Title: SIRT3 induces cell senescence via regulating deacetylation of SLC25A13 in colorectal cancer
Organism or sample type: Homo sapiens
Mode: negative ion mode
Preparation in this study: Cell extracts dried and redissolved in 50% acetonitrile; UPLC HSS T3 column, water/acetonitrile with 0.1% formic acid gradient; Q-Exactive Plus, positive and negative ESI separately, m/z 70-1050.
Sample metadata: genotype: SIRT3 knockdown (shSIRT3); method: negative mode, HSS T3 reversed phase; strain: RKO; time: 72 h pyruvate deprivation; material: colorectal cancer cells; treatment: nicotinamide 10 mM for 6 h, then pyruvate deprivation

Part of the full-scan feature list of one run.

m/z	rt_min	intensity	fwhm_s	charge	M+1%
222.8284	0.04	8.7e5	10	-	-
96.9677	0.11	1.2e6	41	-	-
189.9300	0.11	8.8e5	37	-	-
134.0454	0.13	1.5e6	11	-	-
248.9206	0.13	4.1e5	36	-	-
314.8161	0.14	2.1e5	37	-	-
335.8605	0.16	2.9e5	35	-	-
240.9007	0.16	2.6e5	35	-	-
92.9271	0.19	3.4e5	33	-	-
91.9193	0.19	1.9e5	31	-	-
211.9129	0.19	1.7e5	32	-	-
192.9273	0.21	2.1e6	34	1	4
245.8935	0.21	9.3e5	33	-	-
124.8927	0.21	1.7e5	36	-	-
103.9183	0.23	1.9e6	10	-	-
132.8660	0.23	8.0e5	7	-	-
310.8634	0.23	4.1e5	30	-	-
148.9372	0.23	2.5e5	30	-	-
355.8480	0.23	2.4e5	30	-	-
213.9151	0.23	2.1e5	35	-	-
242.8987	0.23	1.8e5	35	-	-
163.9270	0.24	2.6e5	38	-	-
323.8711	0.24	1.7e5	31	-	-
188.9112	0.27	3.4e5	41	-	-
146.9215	0.27	3.2e5	32	-	-
207.9171	0.29	1.8e6	39	-	-
216.8754	0.29	1.0e6	38	-	-
340.8521	0.29	3.5e5	31	-	-
123.9446	0.31	1.3e6	41	-	-
338.8576	0.31	1.0e6	31	-	-
205.9343	0.31	4.6e5	36	-	-
484.7873	0.31	1.7e5	31	-	-
131.0331	0.32	9.8e5	33	-	-
90.9317	0.32	8.7e5	32	-	-
188.9315	0.32	6.8e5	40	-	-
239.9022	0.32	4.6e5	36	-	-
89.9238	0.32	4.4e5	34	-	-
187.9402	0.32	4.4e5	39	-	-
297.8258	0.32	4.4e5	38	-	-
511.7904	0.32	4.0e5	32	-	-
209.9174	0.32	3.7e5	34	-	-
326.8448	0.32	3.1e5	29	-	-
369.8420	0.32	3.0e5	26	-	-
159.8851	0.32	2.2e5	29	-	-
342.8530	0.32	2.0e5	29	-	-
337.8609	0.32	2.0e5	33	-	-
252.9150	0.34	1.3e6	35	-	-
349.8662	0.34	4.4e5	36	-	-
208.9339	0.34	2.3e5	31	-	-
103.9183	0.36	2.1e6	8	-	-
324.8448	0.36	6.5e5	33	-	-
305.8594	0.36	4.6e5	29	-	-
498.7821	0.36	4.6e5	27	-	-
195.9045	0.36	3.6e5	36	-	-
455.7849	0.36	3.2e5	29	-	-
321.8709	0.36	2.8e5	33	-	-
226.9077	0.37	3.8e5	30	-	-
212.8832	0.41	2.6e5	37	-	-
103.9183	0.42	2.1e6	18	-	-
224.9199	0.42	9.7e5	36	-	-
309.8550	0.42	9.5e5	30	-	-
104.9261	0.42	5.8e5	40	-	-
87.9234	0.42	4.6e5	38	-	-
229.9359	0.42	2.1e5	37	-	-
105.9340	0.44	4.7e5	38	-	-
324.8572	0.44	3.9e5	28	-	-
311.8506	0.44	3.8e5	29	-	-
350.8565	0.44	2.1e5	27	-	-
453.7844	0.46	2.6e5	26	-	-
278.8520	0.46	1.9e5	27	-	-
441.7847	0.46	1.9e5	25	-	-
233.9454	0.52	1.9e5	32	-	-
285.9073	0.52	1.7e5	31	-	-
348.8578	0.54	7.7e5	32	-	-
233.9293	0.54	6.9e5	37	-	-
274.8577	0.54	2.4e5	32	-	-
500.7826	0.54	2.3e5	29	-	-
145.9287	0.54	2.2e5	34	-	-
279.8599	0.54	2.0e5	28	-	-
352.8522	0.56	1.5e6	30	-	-
269.9054	0.56	2.3e5	35	-	-
241.9101	0.56	2.1e5	36	-	-
102.9468	0.57	4.9e5	40	-	-
362.8740	0.57	4.8e5	38	-	-
231.8935	0.57	4.4e5	40	-	-
507.7955	0.57	1.8e5	28	-	-
320.8630	0.59	2.2e5	31	-	-
469.7791	0.59	2.1e5	28	-	-
224.9074	0.62	1.9e6	33	-	-
244.8833	0.62	1.8e5	38	-	-
197.8882	0.64	8.5e5	40	-	-
232.8573	0.64	4.1e5	40	-	-
338.8876	0.64	3.9e5	4	-	-
234.8544	0.64	3.3e5	24	-	-
450.8372	0.64	3.2e5	4	-	-
423.8344	0.64	2.7e5	4	-	-
199.8852	0.64	2.6e5	40	-	-
466.8318	0.64	2.6e5	4	-	-
452.8376	0.64	2.3e5	4	-	-
192.9572	0.66	2.1e6	5	-	-
306.9379	0.66	1.9e6	4	-	-
134.0453	0.66	1.7e6	18	-	-
389.8849	0.66	1.6e6	4	-	-
148.9479	0.66	1.5e6	4	-	-
321.8976	0.66	1.2e6	5	1	17
294.8786	0.66	6.8e5	4	-	-
150.9451	0.66	6.7e5	4	-	-
308.9037	0.66	6.3e5	5	-	-
317.9157	0.66	6.3e5	5	-	-
210.9484	0.66	4.5e5	4	-	-
119.0331	0.66	4.2e5	18	-	-
203.0032	0.66	3.7e5	4	-	-
302.9122	0.66	3.3e5	4	-	-
356.1580	0.66	2.6e5	4	-	-
296.8756	0.66	2.6e5	4	-	-
246.9566	0.66	2.3e5	4	-	-
120.9529	0.66	2.2e5	4	-	-
418.8876	0.67	2.2e6	4	-	-
290.9477	0.67	1.9e6	4	-	-
387.9388	0.67	1.8e6	3	-	-
388.9347	0.67	1.8e6	3	-	-
291.9451	0.67	1.5e6	3	-	-
156.9611	0.67	1.2e6	5	-	-
244.9626	0.67	1.1e6	3	-	-
262.9289	0.67	1.0e6	4	-	-
276.9126	0.67	9.9e5	5	-	-
102.9868	0.67	8.3e5	5	1	13
264.9262	0.67	7.5e5	3	-	-
114.9866	0.67	6.7e5	5	-	-
303.9111	0.67	5.3e5	5	-	-
200.9512	0.67	5.2e5	4	-	-
276.9527	0.67	3.5e5	3	-	-
532.8660	0.67	3.1e5	4	-	-
128.9661	0.67	2.9e5	4	-	-
534.8656	0.67	2.8e5	7	-	-
146.9641	0.69	1.5e6	5	-	-
129.9739	0.71	2.3e6	6	-	-
333.9365	0.71	1.5e6	4	-	-
462.8763	0.71	1.3e6	3	-	-
265.9494	0.71	7.2e5	3	-	-
365.8861	0.71	6.9e5	3	-	-
396.8892	0.71	6.8e5	3	-	-
666.8378	0.71	6.1e5	3	-	-
439.8866	0.71	6.0e5	3	-	-
433.8737	0.71	4.1e5	3	-	-
702.8753	0.72	2.1e6	4	1	26
156.9736	0.72	1.7e6	4	-	-
770.8621	0.72	1.6e6	4	-	-
401.9235	0.72	1.3e6	4	-	-
679.8789	0.72	1.1e6	3	-	-
838.8493	0.72	1.0e6	4	-	-
530.8634	0.72	9.4e5	4	-	-
469.9120	0.72	9.3e5	4	-	-
290.9335	0.72	9.0e5	4	-	-
224.9614	0.72	8.5e5	4	-	-
645.8849	0.72	8.0e5	3	-	-
378.9132	0.72	7.8e5	4	-	-
598.8505	0.72	7.1e5	4	-	-
582.8748	0.72	6.7e5	4	-	-
358.9206	0.72	6.7e5	4	-	-
514.8875	0.72	6.5e5	4	-	-
850.8488	0.72	3.9e5	3	-	-
246.9435	0.74	2.2e6	5	-	-
382.9181	0.74	1.8e6	3	-	-
747.8658	0.74	1.5e6	3	1	37
713.8721	0.74	1.5e6	3	2	43
815.8532	0.74	1.4e6	3	1	31
755.8528	0.74	1.0e6	3	-	-
917.8335	0.74	1.0e6	3	2	58
721.8592	0.74	6.9e5	3	-	-
718.8495	0.74	6.7e5	3	1	54
687.8652	0.74	6.2e5	3	-	-
650.8614	0.74	5.8e5	3	-	-
446.9002	0.74	5.6e5	3	-	-
993.8084	0.74	5.5e5	3	-	-
884.3417	0.74	5.0e5	3	-	-
952.3290	0.74	3.7e5	3	-	-
926.3216	0.74	3.5e5	3	2	143
986.3216	0.74	3.5e5	3	-	-
797.8340	0.74	3.3e5	3	-	-
84.9888	0.74	3.1e5	3	-	-
466.8767	0.74	2.5e5	4	-	-
128.9577	0.75	1.8e6	6	-	-
620.8428	0.75	1.6e6	4	-	-
781.8592	0.75	1.5e6	3	2	53
450.9054	0.75	1.3e6	3	-	-
997.8220	0.75	1.1e6	3	-	-
775.3416	0.75	9.7e5	3	-	-
789.8464	0.75	9.5e5	3	-	-
891.8275	0.75	9.3e5	3	1	42
334.9184	0.75	8.7e5	4	-	-
741.3469	0.75	7.5e5	3	-	-
782.8247	0.75	7.2e5	3	-	-
196.9453	0.75	7.0e5	4	-	-
959.8142	0.75	6.8e5	3	-	-
994.8088	0.75	6.5e5	3	-	-
824.8400	0.75	6.2e5	3	-	-
730.8462	0.75	3.0e5	3	-	-
552.8561	0.76	1.2e6	4	-	-
157.0100	0.76	6.1e5	6	-	-
